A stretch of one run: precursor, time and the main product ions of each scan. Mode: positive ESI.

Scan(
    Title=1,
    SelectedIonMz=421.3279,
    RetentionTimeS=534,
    masses=[421.328, 104.910, 395.931, 347.857, 419.252, 299.821, 345.200, 149.020, 217.277, 241.220],
    heights=[1.000, 0.122, 0.116, 0.112, 0.101, 0.082, 0.080, 0.076, 0.070, 0.070]
)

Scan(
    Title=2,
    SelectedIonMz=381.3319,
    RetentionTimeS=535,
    masses=[381.335, 283.903, 107.964, 209.198, 379.248, 366.386, 299.887, 242.933, 184.022],
    heights=[1.000, 0.440, 0.411, 0.291, 0.241, 0.227, 0.213, 0.163, 0.043]
)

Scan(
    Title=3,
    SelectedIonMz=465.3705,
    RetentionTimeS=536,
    masses=[465.370, 463.355, 439.899, 407.146, 462.353, 463.856, 330.311, 426.992, 430.929, 375.205],
    heights=[1.000, 0.386, 0.104, 0.100, 0.095, 0.091, 0.086, 0.084, 0.080, 0.078]
)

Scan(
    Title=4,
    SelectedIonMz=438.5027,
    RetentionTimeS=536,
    masses=[438.502, 229.267, 285.276, 256.296, 270.312, 214.252, 357.937, 436.279, 254.283, 404.320],
    heights=[1.000, 0.122, 0.117, 0.105, 0.103, 0.098, 0.098, 0.098, 0.089, 0.082]
)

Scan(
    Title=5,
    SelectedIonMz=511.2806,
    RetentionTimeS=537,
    masses=[142.939, 511.280, 144.938, 133.177, 506.837, 176.151, 109.098, 497.565, 161.105, 80.943],
    heights=[1.000, 0.647, 0.155, 0.104, 0.099, 0.097, 0.091, 0.088, 0.084, 0.071]
)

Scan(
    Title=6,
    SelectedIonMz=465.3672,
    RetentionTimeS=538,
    masses=[465.371, 463.351, 259.049, 358.743, 323.170, 437.178, 281.243, 180.120, 381.321, 441.922],
    heights=[1.000, 0.178, 0.125, 0.108, 0.094, 0.092, 0.083, 0.081, 0.075, 0.067]
)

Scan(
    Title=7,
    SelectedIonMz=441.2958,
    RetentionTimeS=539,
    masses=[441.301, 438.498, 439.510, 270.320, 201.134, 439.273, 365.298, 135.116, 242.192, 438.802],
    heights=[1.000, 0.684, 0.371, 0.266, 0.194, 0.190, 0.186, 0.181, 0.181, 0.177]
)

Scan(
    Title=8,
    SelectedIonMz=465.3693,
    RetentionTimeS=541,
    masses=[465.369, 463.361, 365.403, 259.914, 230.918, 243.221, 444.388, 367.106, 446.219, 389.015],
    heights=[1.000, 0.028, 0.025, 0.023, 0.021, 0.020, 0.020, 0.019, 0.018, 0.016]
)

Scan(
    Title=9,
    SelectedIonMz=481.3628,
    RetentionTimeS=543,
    masses=[481.359, 365.283, 423.326, 441.292, 479.419, 374.869, 383.387, 346.054, 366.285, 216.251],
    heights=[1.000, 0.875, 0.571, 0.543, 0.288, 0.239, 0.239, 0.234, 0.234, 0.217]
)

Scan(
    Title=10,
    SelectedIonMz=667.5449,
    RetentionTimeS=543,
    masses=[667.550, 624.431, 226.950, 442.419, 430.917, 158.965, 362.921, 647.447, 431.407, 651.957],
    heights=[1.000, 0.215, 0.211, 0.206, 0.198, 0.194, 0.194, 0.190, 0.178, 0.178]
)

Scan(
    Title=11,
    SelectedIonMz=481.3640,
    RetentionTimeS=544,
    masses=[481.368, 423.324, 365.274, 424.363, 478.997, 366.283, 430.507, 461.282, 105.071, 408.291],
    heights=[1.000, 0.351, 0.317, 0.165, 0.162, 0.159, 0.149, 0.149, 0.134, 0.134]
)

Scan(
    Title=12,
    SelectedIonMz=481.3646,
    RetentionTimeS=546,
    masses=[481.366, 365.284, 458.560, 217.034, 422.320, 423.314, 479.377, 407.290, 413.249, 366.274],
    heights=[1.000, 0.749, 0.219, 0.210, 0.210, 0.183, 0.183, 0.178, 0.169, 0.164]
)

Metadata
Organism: Homo sapiens
Instrument: maXis
Preparation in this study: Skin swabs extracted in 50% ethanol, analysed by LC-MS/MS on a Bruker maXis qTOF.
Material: facial skin swab
Time: day 6
Project: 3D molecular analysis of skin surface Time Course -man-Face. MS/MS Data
